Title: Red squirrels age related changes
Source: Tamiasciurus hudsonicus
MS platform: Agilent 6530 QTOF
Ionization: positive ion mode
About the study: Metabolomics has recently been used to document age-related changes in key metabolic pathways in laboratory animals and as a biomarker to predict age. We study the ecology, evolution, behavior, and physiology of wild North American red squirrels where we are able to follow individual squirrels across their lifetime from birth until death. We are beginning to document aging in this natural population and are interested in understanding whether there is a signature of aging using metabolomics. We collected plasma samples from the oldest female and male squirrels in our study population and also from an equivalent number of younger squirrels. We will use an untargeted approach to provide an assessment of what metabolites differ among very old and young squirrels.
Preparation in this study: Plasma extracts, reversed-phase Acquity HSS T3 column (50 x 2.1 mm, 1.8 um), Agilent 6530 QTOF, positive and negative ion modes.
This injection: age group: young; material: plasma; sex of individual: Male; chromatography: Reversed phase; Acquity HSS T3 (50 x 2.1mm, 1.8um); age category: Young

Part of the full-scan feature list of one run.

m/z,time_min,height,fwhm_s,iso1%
384.206,22.97,6.6e3,4,-
828.538,22.97,6.1e3,3,49
432.194,22.97,5.4e3,4,-
531.261,22.97,4.9e3,8,-
613.438,22.97,4.4e3,5,-
614.438,22.97,4.3e3,4,-
615.449,22.97,4.3e3,8,-
427.336,22.97,4.2e3,2,-
643.418,22.97,4.2e3,4,-
451.250,22.97,4.0e3,3,47
181.622,22.97,3.8e3,5,-
410.214,22.97,3.5e3,2,-
515.391,22.97,3.4e3,2,-
366.213,22.97,3.2e3,5,-
808.576,22.97,3.1e3,4,-
728.480,22.97,2.9e3,4,-
668.447,22.97,2.8e3,5,-
626.446,22.97,2.5e3,3,-
878.579,22.97,2.4e3,3,-
669.453,22.97,2.3e3,3,-
646.456,22.97,2.1e3,2,-
625.587,22.98,7.9e3,3,45
812.543,22.98,7.0e3,4,55
834.531,22.98,6.4e3,3,47
642.385,22.98,2.8e3,5,-
780.552,22.98,2.7e3,5,75
436.806,22.99,8.0e3,3,60
571.384,22.99,3.0e3,6,-
632.350,22.99,2.7e3,3,-
647.323,22.99,2.5e3,3,-
645.426,22.99,2.1e3,4,-
626.327,22.99,2.1e3,3,-
304.665,22.99,3.3e3,3,-
325.190,22.99,2.7e3,3,-
349.273,23.00,6.2e3,6,-
726.469,23.00,3.3e3,5,51
389.200,23.00,3.3e3,5,-
704.488,23.00,2.9e3,4,52
557.374,23.00,2.7e3,2,-
305.017,23.00,2.2e3,12,-
261.220,23.01,1.0e4,3,-
393.296,23.01,5.1e3,5,-
495.344,23.01,5.1e3,7,-
565.401,23.02,2.9e3,5,-
395.227,23.03,3.2e3,7,-
565.408,23.03,2.6e3,4,-
578.415,23.04,9.9e3,8,40
600.404,23.04,5.3e3,3,-
511.358,23.04,3.9e3,7,-
407.316,23.04,3.8e3,4,-
461.328,23.04,2.9e3,5,-
619.472,23.04,2.4e3,6,-
309.210,23.04,5.8e3,4,-
672.435,23.04,3.8e3,3,63
213.639,23.04,3.1e3,8,42
694.453,23.04,2.5e3,3,58
920.737,23.04,2.2e3,13,-
469.365,23.05,9.4e3,3,34
628.409,23.05,6.6e3,4,70
650.423,23.05,5.0e3,3,63
468.358,23.05,3.8e3,4,-
350.239,23.05,3.4e3,4,-
625.928,23.05,3.3e3,3,-
373.307,23.05,2.5e3,3,-
647.942,23.05,2.4e3,3,93
441.308,23.05,2.4e3,5,-
613.429,23.05,2.1e3,2,-
175.622,23.05,2.1e3,2,-
409.238,23.06,1.2e4,4,27
606.398,23.06,9.4e3,2,66
423.309,23.06,6.5e3,4,-
603.916,23.06,3.6e3,3,-
531.266,23.06,3.4e3,6,-
790.560,23.06,3.0e3,5,45
562.371,23.07,1.0e4,2,57
358.309,23.07,9.1e3,3,29
584.883,23.07,6.0e3,3,-
559.891,23.07,4.5e3,3,79
336.326,23.07,4.3e3,3,-
581.904,23.07,4.0e3,3,76
671.570,23.07,2.8e3,8,-
203.052,23.07,2.5e3,21,-
520.338,23.07,2.3e3,6,-
518.342,23.08,1.0e4,4,46
540.358,23.08,9.4e3,3,56
347.229,23.08,5.8e3,3,-
810.538,23.08,5.0e3,4,57
537.876,23.08,3.8e3,3,95
367.198,23.08,3.6e3,2,-
671.560,23.08,2.8e3,5,-
174.115,23.08,2.5e3,3,-
496.335,23.09,1.1e4,3,41
287.238,23.09,9.3e3,3,23
269.247,23.09,4.3e3,3,-
493.850,23.09,4.3e3,4,82
515.864,23.09,3.5e3,3,67
523.370,23.09,3.5e3,14,-
475.329,23.09,2.9e3,5,-
471.839,23.09,2.7e3,3,88
267.268,23.09,2.6e3,46,-
899.712,23.09,1.2e4,9,65
474.317,23.09,7.6e3,3,45
788.554,23.09,5.6e3,5,56
143.030,23.09,4.4e3,38,-
347.288,23.09,4.4e3,3,-
452.804,23.09,3.6e3,3,-
919.734,23.09,3.0e3,20,-
881.611,23.09,2.5e3,2,-
793.565,23.10,3.6e3,4,-
693.460,23.10,3.4e3,5,49
837.589,23.10,2.7e3,3,-
838.572,23.10,2.5e3,3,-
641.423,23.10,2.5e3,6,45
817.605,23.10,2.5e3,10,77
430.793,23.10,2.3e3,3,-
749.541,23.11,4.3e3,3,50
379.290,23.11,3.3e3,3,-
408.280,23.11,3.2e3,2,-
167.069,23.11,2.5e3,8,-
705.514,23.12,5.0e3,3,48
311.235,23.12,3.4e3,4,-
158.999,23.12,2.4e3,32,-
617.462,23.13,6.4e3,4,37
422.329,23.13,5.9e3,3,-
429.246,23.13,5.6e3,3,-
661.487,23.13,5.6e3,3,30
305.018,23.13,2.3e3,13,-
842.592,23.13,2.3e3,7,84
149.023,23.14,1.4e4,3,-
493.211,23.14,1.3e4,3,31
464.374,23.14,1.1e4,3,43
518.236,23.14,6.9e3,3,40
113.132,23.14,6.4e3,3,-
279.161,23.14,6.3e3,3,-
529.408,23.14,4.6e3,3,-
450.356,23.14,3.6e3,3,-
235.633,23.14,3.4e3,2,-
588.403,23.14,3.2e3,4,-
358.134,23.14,3.1e3,4,-
60.082,23.14,2.3e3,3,-
481.249,23.14,2.1e3,4,-
71.086,23.14,8.2e3,4,-
566.419,23.14,8.0e3,4,-
475.241,23.14,7.4e3,4,32
485.379,23.14,3.8e3,3,-
441.353,23.14,3.5e3,2,-
498.267,23.15,5.5e3,3,-
57.070,23.15,5.3e3,4,-
471.237,23.15,2.6e3,4,-
259.191,23.16,1.1e4,3,18
473.242,23.16,1.0e4,3,-
402.358,23.16,7.8e3,4,-
455.270,23.16,7.6e3,3,30
409.275,23.16,6.5e3,3,-
129.053,23.16,5.9e3,3,-
225.649,23.16,5.7e3,3,-
377.324,23.16,4.8e3,4,-
388.343,23.16,3.8e3,3,-
246.161,23.16,2.5e3,3,-
451.259,23.16,2.2e3,3,-
364.265,23.17,1.1e4,3,49
269.229,23.17,4.2e3,2,-
147.068,23.17,3.3e3,4,-
235.167,23.17,2.9e3,4,-
249.185,23.17,2.4e3,2,-
461.282,23.17,2.1e3,5,-
181.119,23.18,3.0e3,3,-
167.012,23.19,4.5e3,2,-
441.368,23.19,3.5e3,3,-
513.327,23.19,3.1e3,3,-
326.237,23.19,1.3e4,2,41
440.374,23.19,8.5e3,3,-
401.343,23.19,6.7e3,3,-
580.434,23.20,1.3e4,3,33
538.419,23.20,5.7e3,4,-
461.361,23.20,5.2e3,2,-
592.436,23.20,2.2e3,4,56
245.225,23.21,5.7e3,3,-
369.350,23.21,3.5e3,17,-
185.150,23.21,3.3e3,2,-
169.108,23.21,2.8e3,4,-
859.546,23.21,2.2e3,7,-
483.349,23.22,5.4e3,3,-
834.581,23.22,5.0e3,4,-
758.567,23.22,2.3e3,32,65
679.545,23.23,8.5e3,3,43
309.244,23.23,8.2e3,3,-
818.588,23.23,4.7e3,4,56
814.559,23.23,4.4e3,11,-
617.475,23.23,3.7e3,4,43
501.361,23.23,3.6e3,4,-
607.498,23.24,1.2e4,3,44
380.227,23.24,9.7e3,4,-
421.251,23.24,8.5e3,4,-
812.546,23.24,8.5e3,3,52
840.572,23.24,7.1e3,4,52
369.233,23.24,6.4e3,3,31
434.213,23.24,6.2e3,3,-
613.442,23.24,5.8e3,3,44
366.229,23.24,5.1e3,4,-
856.568,23.24,4.9e3,3,52
790.558,23.24,4.7e3,4,49
334.307,23.24,3.9e3,3,-
411.245,23.24,3.9e3,4,-
862.565,23.24,3.1e3,5,57
810.554,23.24,2.9e3,4,-
615.456,23.24,2.6e3,4,-
518.323,23.24,2.6e3,3,-
451.348,23.24,2.6e3,3,-
531.262,23.24,2.5e3,3,-
441.284,23.24,2.4e3,3,-
381.297,23.24,2.4e3,4,-
686.456,23.24,2.4e3,3,-
385.232,23.24,2.3e3,4,-
815.574,23.24,2.2e3,4,-
182.630,23.24,9.2e3,4,33
585.383,23.24,9.1e3,3,38
836.546,23.24,7.0e3,3,53
427.259,23.24,6.6e3,3,23
329.244,23.24,5.7e3,3,-
444.254,23.24,5.6e3,4,-
467.208,23.24,5.5e3,4,29
546.364,23.24,5.1e3,6,-
672.481,23.24,3.7e3,3,-
682.524,23.24,3.3e3,3,-
391.214,23.24,3.2e3,4,-
448.274,23.24,3.0e3,3,-
381.221,23.24,2.8e3,4,-
422.261,23.24,2.8e3,3,-
629.476,23.24,2.7e3,2,-
824.550,23.24,2.3e3,3,-
796.547,23.25,5.4e3,4,53
399.255,23.25,3.5e3,3,-
575.284,23.25,3.4e3,10,-
203.142,23.25,2.9e3,4,-
647.461,23.25,2.8e3,3,-
479.369,23.25,2.5e3,12,-
611.431,23.25,2.5e3,5,-
495.306,23.26,4.8e3,2,-
435.219,23.26,4.2e3,3,-
774.565,23.26,3.6e3,5,57
567.380,23.26,3.4e3,3,-
569.385,23.27,7.3e3,4,34
583.368,23.27,4.3e3,4,-
671.557,23.28,4.0e3,4,-
167.069,23.28,2.6e3,3,-
697.653,23.29,3.7e3,3,-
396.258,23.29,3.6e3,3,-
607.253,23.29,2.9e3,4,-
678.531,23.29,2.9e3,2,-
583.255,23.29,2.2e3,3,-
433.267,23.30,1.2e4,3,-
383.399,23.30,8.2e3,4,29
188.648,23.30,7.1e3,3,30
538.390,23.30,6.6e3,4,-
422.297,23.30,5.6e3,3,-
440.270,23.30,4.0e3,6,-
209.162,23.30,3.2e3,2,-
395.269,23.30,2.9e3,2,-
376.300,23.30,2.5e3,3,-
560.374,23.31,2.8e3,3,52
647.507,23.31,2.7e3,3,-
318.682,23.31,2.6e3,3,-
409.328,23.31,2.5e3,3,-
339.193,23.31,2.4e3,5,-
614.375,23.32,6.0e3,3,-
126.987,23.32,4.5e3,31,-
673.502,23.32,3.8e3,3,44
451.344,23.32,2.9e3,3,-
349.246,23.32,2.8e3,4,-
611.423,23.32,2.4e3,5,-
553.409,23.33,7.0e3,4,35
423.317,23.33,6.6e3,3,-
401.341,23.33,6.3e3,4,36
630.369,23.33,6.2e3,4,42
142.990,23.34,8.4e3,56,-
818.594,23.34,4.5e3,8,-
527.342,23.34,2.6e3,3,-
201.010,23.34,2.2e3,7,-
304.938,23.34,2.2e3,9,-
362.308,23.34,1.0e4,2,28
687.553,23.34,8.2e3,10,49
619.307,23.34,3.6e3,18,-
185.111,23.34,3.4e3,5,-
144.969,23.34,3.0e3,32,-
494.646,23.34,2.6e3,3,-
192.117,23.35,4.6e3,3,-
708.467,23.35,3.4e3,4,75
465.298,23.35,2.7e3,3,-
479.970,23.35,2.6e3,3,74
322.705,23.35,2.5e3,5,-
730.480,23.35,2.1e3,3,82
180.117,23.36,1.4e4,4,17
606.452,23.36,9.0e3,4,40
628.432,23.36,4.5e3,3,-
838.559,23.36,4.1e3,16,62
188.979,23.36,4.0e3,41,-
613.441,23.36,2.8e3,8,-
664.437,23.37,7.4e3,4,77
686.451,23.37,4.7e3,3,72
427.765,23.37,3.3e3,6,52
641.419,23.37,3.0e3,2,-
665.434,23.37,2.5e3,5,-
683.972,23.37,2.3e3,4,-
642.424,23.38,1.1e4,4,66
639.946,23.38,3.8e3,4,83
661.959,23.38,3.4e3,3,73
289.252,23.38,2.2e3,4,-
620.413,23.39,1.2e4,4,66
816.580,23.39,1.1e4,5,54
617.932,23.39,4.4e3,4,80
824.583,23.39,3.1e3,4,-
315.244,23.39,3.0e3,2,-
548.819,23.39,2.4e3,3,-
826.588,23.39,2.2e3,6,46
547.520,23.39,2.2e3,3,-
522.357,23.39,2.1e3,10,-
155.111,23.39,1.1e4,3,21
290.238,23.39,9.1e3,3,50
802.599,23.39,8.9e3,3,52
271.263,23.39,7.6e3,3,28
595.920,23.39,4.7e3,4,73
310.750,23.39,4.4e3,3,-
577.512,23.39,3.4e3,16,39
517.337,23.39,3.0e3,2,-
824.575,23.39,2.8e3,5,-
673.533,23.39,2.7e3,6,46
597.392,23.39,2.7e3,2,-
789.612,23.39,2.6e3,4,-
425.364,23.39,2.6e3,3,-
420.773,23.39,2.4e3,4,-
496.342,23.39,2.4e3,30,-
431.353,23.39,2.4e3,17,-
311.247,23.39,2.3e3,3,-
576.386,23.40,1.3e4,4,65
196.135,23.40,6.5e3,4,26
573.907,23.40,4.7e3,3,63
293.246,23.40,4.3e3,4,-
369.352,23.40,3.9e3,17,-
772.553,23.40,3.7e3,7,51
859.540,23.40,2.9e3,9,-
786.599,23.40,2.5e3,13,-
812.555,23.40,2.1e3,3,53
554.374,23.42,1.2e4,3,57
551.895,23.42,4.4e3,3,60
719.568,23.42,3.0e3,3,51
997.700,23.42,2.2e3,3,54
510.346,23.43,1.3e4,3,24
532.360,23.43,1.2e4,3,58
585.376,23.43,5.0e3,3,-
529.881,23.43,4.3e3,3,61
185.106,23.43,3.3e3,4,-
726.913,23.43,3.0e3,3,-
579.423,23.43,3.0e3,5,-
734.895,23.43,2.8e3,4,-
507.867,23.44,4.2e3,4,59
533.368,23.44,2.8e3,4,-
820.550,23.44,2.7e3,3,-
488.333,23.44,1.1e4,3,55
419.317,23.44,8.4e3,8,35
126.986,23.44,5.0e3,31,-
485.853,23.44,3.6e3,3,74
898.589,23.44,2.4e3,4,-
466.323,23.45,8.5e3,3,63
464.369,23.45,6.1e3,3,44
143.031,23.45,4.8e3,78,-
463.846,23.45,3.5e3,2,-
842.590,23.45,3.2e3,19,52
395.312,23.45,3.0e3,5,-
546.357,23.45,2.8e3,6,47
862.561,23.45,2.3e3,4,56
444.308,23.46,6.1e3,3,53
865.614,23.46,4.8e3,4,55
571.399,23.47,6.0e3,3,39
821.594,23.47,5.2e3,3,-
144.971,23.47,3.0e3,4,-
540.819,23.47,2.5e3,4,-
465.372,23.47,2.2e3,6,-
350.243,23.47,2.1e3,3,-
661.529,23.48,5.4e3,4,45
777.572,23.49,6.4e3,3,50
273.257,23.49,4.6e3,4,-
733.544,23.49,7.5e3,3,51
816.585,23.49,6.8e3,3,-
691.539,23.49,5.9e3,4,-
393.304,23.49,3.1e3,6,-
594.451,23.50,1.2e4,3,37
689.523,23.50,7.7e3,3,47
319.260,23.50,5.7e3,4,-
718.505,23.50,5.6e3,4,48
616.435,23.50,3.3e3,6,-
684.559,23.50,2.2e3,2,62
155.128,23.50,2.1e3,15,-
427.768,23.50,2.1e3,5,-
645.492,23.51,8.1e3,3,42
577.494,23.51,2.3e3,5,-
369.277,23.52,4.0e3,3,-
640.532,23.52,2.4e3,3,49
503.378,23.52,2.3e3,4,-
347.293,23.52,2.2e3,3,-
